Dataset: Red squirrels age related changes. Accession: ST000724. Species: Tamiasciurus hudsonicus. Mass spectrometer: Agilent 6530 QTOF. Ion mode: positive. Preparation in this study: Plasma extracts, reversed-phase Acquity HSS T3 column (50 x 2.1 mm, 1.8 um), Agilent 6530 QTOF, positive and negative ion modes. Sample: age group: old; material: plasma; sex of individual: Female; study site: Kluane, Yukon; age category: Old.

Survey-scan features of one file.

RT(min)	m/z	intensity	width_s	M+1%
6.75	283.133	3.8e3	5	-
6.75	285.147	3.1e3	6	-
6.79	139.112	1.3e4	5	15
6.83	446.230	6.0e3	4	29
6.83	243.135	5.8e3	5	16
6.86	158.005	4.2e3	195	-
6.91	183.064	6.7e3	5	-
6.95	302.209	3.2e3	5	25
6.98	255.128	6.4e3	5	-
6.99	275.164	3.0e3	4	-
7.12	215.136	6.8e3	5	-
7.16	327.202	1.1e4	4	-
7.16	344.229	9.3e3	5	17
7.18	297.138	9.3e3	5	21
7.18	400.260	3.4e3	5	29
7.21	167.013	3.4e3	83	-
7.27	242.150	4.4e3	5	-
7.29	358.180	8.4e3	6	21
7.32	246.171	5.9e3	5	17
7.33	174.113	7.4e3	5	-
7.33	286.166	3.3e3	5	-
7.34	216.160	1.0e4	5	19
7.35	196.095	8.5e3	5	14
7.35	128.107	3.9e3	6	-
7.36	132.102	3.1e3	10	-
7.43	215.126	8.7e3	5	-
7.47	128.071	3.0e3	5	-
7.49	181.084	3.1e3	5	-
7.56	283.133	1.6e4	5	20
7.56	329.139	1.2e4	5	21
7.57	311.129	6.1e3	5	-
7.57	182.565	3.7e3	4	-
7.57	206.082	5.1e3	5	-
7.58	215.126	3.7e3	14	-
7.61	126.978	4.2e3	106	-
7.67	149.036	3.1e3	7	-
7.75	377.146	1.1e4	4	21
7.81	146.061	4.9e3	5	-
7.87	210.111	4.7e3	5	-
7.88	208.097	1.7e4	5	17
7.88	230.080	1.3e4	5	17
7.88	166.087	4.8e3	5	-
7.88	170.117	4.4e3	5	-
7.88	162.092	3.6e3	5	-
7.90	227.090	5.6e3	5	15
7.90	239.091	3.8e3	6	-
7.92	169.086	1.7e4	10	-
7.97	500.272	8.4e3	5	26
8.00	137.060	2.0e4	11	12
8.00	183.063	8.0e3	5	9
8.01	129.053	3.9e3	5	-
8.04	517.766	1.5e4	4	52
8.04	518.767	3.0e3	5	32
8.07	388.253	1.0e4	4	20
8.07	371.228	9.1e3	4	19
8.07	128.107	4.0e3	8	-
8.07	347.126	3.4e3	5	-
8.09	274.177	1.8e4	6	13
8.11	247.108	9.3e3	5	19
8.12	269.091	5.4e3	4	16
8.30	273.085	1.1e4	5	18
8.36	266.140	1.1e4	6	17
8.36	185.115	6.7e3	5	-
8.38	186.115	3.7e3	4	-
8.45	175.098	3.5e3	6	16
8.46	157.086	1.2e4	5	13
8.47	370.180	4.6e3	33	-
8.55	610.799	5.3e3	5	70
8.58	130.065	3.4e3	4	-
8.59	176.071	2.0e4	5	20
8.59	155.071	3.4e3	5	-
8.61	195.065	6.5e3	4	-
8.61	198.054	5.0e3	5	-
8.62	541.204	7.0e3	4	34
8.62	544.197	3.4e3	3	-
8.62	412.210	8.9e3	8	25
8.63	434.192	5.9e3	5	26
8.63	183.068	5.4e3	7	17
8.63	234.580	2.9e3	10	-
8.64	366.625	9.3e3	6	-
8.64	213.565	4.5e3	8	28
8.65	386.636	7.3e3	6	60
8.66	299.164	1.1e4	6	23
8.66	271.082	9.7e3	5	17
8.66	297.147	7.8e3	5	25
8.66	301.145	7.4e3	6	24
8.66	347.150	6.8e3	6	26
8.66	885.332	5.6e3	4	124
8.66	237.127	5.5e3	6	17
8.66	747.211	4.7e3	6	-
8.66	675.278	3.3e3	4	55
8.67	539.193	1.9e4	6	72
8.67	385.106	7.7e3	5	24
8.67	737.255	5.1e3	6	46
8.67	221.132	4.6e3	5	24
8.67	447.075	3.5e3	8	25
8.67	366.126	1.8e4	6	-
8.68	203.080	5.4e3	9	-
8.68	141.091	4.4e3	6	-
8.68	473.114	3.1e3	9	-
8.69	234.079	9.7e3	9	26
8.69	181.084	7.3e3	10	12
8.69	431.104	5.1e3	10	-
8.70	182.565	1.9e4	9	-
8.70	212.090	9.3e3	5	-
8.70	427.091	8.0e3	9	23
8.70	773.232	4.3e3	7	56
8.72	269.138	4.7e3	4	-
8.74	213.110	4.2e3	5	-
8.81	142.965	3.2e3	9	-
8.86	432.282	1.1e4	4	20
8.87	415.255	8.3e3	4	24
8.91	241.105	4.2e3	9	-
9.07	183.100	7.4e3	5	-
9.07	143.107	5.3e3	5	14
9.07	125.096	3.9e3	6	-
9.07	384.166	2.1e4	4	21
9.07	285.149	1.8e4	5	21
9.07	366.192	1.8e4	4	27
9.07	406.148	8.7e3	4	22
9.07	241.158	7.8e3	5	-
9.07	719.304	7.5e3	3	47
9.07	349.166	4.3e3	4	26
9.09	272.185	3.6e3	5	-
9.17	192.066	3.5e3	6	-
9.21	216.160	5.5e3	5	-
9.31	126.977	5.2e3	52	-
9.43	212.092	6.4e3	5	-
9.58	476.308	9.7e3	4	23
9.58	459.281	7.2e3	4	25
9.58	308.187	4.3e3	5	-
9.60	181.084	4.2e3	7	15
9.67	223.097	2.9e3	14	-
9.67	211.096	2.9e3	11	-
9.68	795.873	3.1e3	5	77
9.73	745.348	1.1e4	4	80
9.77	213.111	5.6e3	5	-
9.81	253.117	4.1e3	5	-
9.81	215.138	4.0e3	9	15
9.82	223.096	4.2e3	13	-
9.83	269.149	3.1e3	8	-
9.83	138.055	3.1e3	6	-
9.92	195.101	4.7e3	6	-
9.95	184.994	3.0e3	25	-
9.98	286.202	1.3e4	5	22
10.07	199.129	5.8e3	3	-
10.13	116.029	3.2e3	302	-
10.13	267.122	4.7e3	4	18
10.15	337.212	7.6e3	5	20
10.18	199.095	4.3e3	8	19
10.20	213.111	5.4e3	6	-
10.21	208.134	6.8e3	3	-
10.22	525.289	1.9e4	4	24
10.22	520.333	7.9e3	4	30
10.22	503.308	6.2e3	5	-
10.23	163.133	1.3e4	5	10
10.24	107.070	3.8e3	6	-
10.26	211.096	4.1e3	6	-
10.28	197.080	8.9e3	5	14
10.28	220.137	6.4e3	5	-
10.31	195.100	8.6e3	4	13
10.36	431.198	4.7e3	7	26
10.38	207.159	6.4e3	5	-
10.39	283.202	4.2e3	6	-
10.41	186.091	5.0e3	5	-
10.42	164.107	1.0e4	5	-
10.45	139.111	3.6e3	11	-
10.53	229.142	1.9e4	5	13
10.53	207.156	5.4e3	4	-
10.56	285.135	4.8e3	4	-
10.56	245.137	3.1e3	5	18
10.57	532.748	3.1e3	4	59
10.60	130.065	6.9e3	5	-
10.61	212.070	5.1e3	6	-
10.61	172.076	3.3e3	5	-
10.66	227.127	3.3e3	21	-
10.73	250.148	3.4e3	6	-
10.75	186.149	4.5e3	5	-
10.76	281.186	5.3e3	5	21
10.78	337.213	8.9e3	5	25
10.79	569.315	1.2e4	4	31
10.79	564.360	5.6e3	4	33
10.79	296.153	4.8e3	4	23
10.79	547.334	4.7e3	5	31
10.81	233.080	8.2e3	4	15
10.83	179.104	6.2e3	6	-
10.83	285.096	3.5e3	4	-
10.84	171.148	4.3e3	6	12
10.87	315.145	4.9e3	5	-
10.87	337.127	4.7e3	5	-
10.88	247.095	5.8e3	5	-
10.95	125.096	9.4e3	5	-
10.95	227.061	6.3e3	5	12
10.95	97.102	3.3e3	6	-
10.96	185.117	1.6e4	6	12
10.96	189.113	1.1e4	6	12
10.96	134.547	7.1e3	5	-
10.96	206.139	6.9e3	6	15
10.96	284.058	4.5e3	5	23
10.96	233.077	3.6e3	5	-
